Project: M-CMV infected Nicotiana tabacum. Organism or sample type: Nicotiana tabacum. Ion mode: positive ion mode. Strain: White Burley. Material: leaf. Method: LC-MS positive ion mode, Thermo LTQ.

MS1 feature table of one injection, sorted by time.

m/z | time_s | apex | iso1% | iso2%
231.2 | 122 | 1.8e4 | - | -
226.1 | 122 | 1.8e4 | - | -
411.5 | 122 | 1.5e4 | 32 | -
222.2 | 123 | 3.0e4 | - | -
179.2 | 123 | 2.5e4 | - | -
319.5 | 123 | 1.6e4 | - | -
165.1 | 123 | 1.8e4 | - | -
320.1 | 124 | 4.1e4 | 32 | -
188.1 | 124 | 2.7e4 | - | -
414.0 | 124 | 2.5e4 | - | -
268.2 | 124 | 2.3e4 | - | -
261.3 | 124 | 2.1e4 | - | -
95.5 | 125 | 5.2e4 | - | -
218.1 | 125 | 3.6e4 | - | -
483.8 | 125 | 4.3e4 | 14 | -
202.1 | 125 | 2.4e4 | - | -
341.2 | 125 | 2.3e4 | - | -
461.1 | 126 | 8.1e4 | 26 | 9
242.2 | 126 | 7.0e4 | 19 | -
238.1 | 126 | 4.6e4 | - | -
385.2 | 126 | 4.5e4 | 18 | -
257.1 | 126 | 3.4e4 | - | -
256.2 | 126 | 1.6e4 | - | -
178.2 | 127 | 3.6e4 | - | -
148.1 | 127 | 2.0e4 | - | -
214.2 | 127 | 1.8e4 | - | -
445.3 | 127 | 1.8e4 | - | -
347.3 | 127 | 1.6e4 | - | -
216.2 | 127 | 1.4e4 | - | -
384.4 | 127 | 1.6e4 | - | -
296.2 | 127 | 3.0e4 | - | -
203.2 | 128 | 5.4e4 | - | -
482.4 | 128 | 2.2e4 | - | -
155.2 | 128 | 4.0e4 | - | -
332.2 | 128 | 3.8e4 | 33 | -
337.2 | 128 | 1.5e4 | - | -
247.2 | 128 | 1.4e4 | - | -
475.3 | 129 | 7.2e4 | 24 | 7
229.1 | 129 | 3.5e4 | - | -
387.4 | 129 | 3.1e4 | - | -
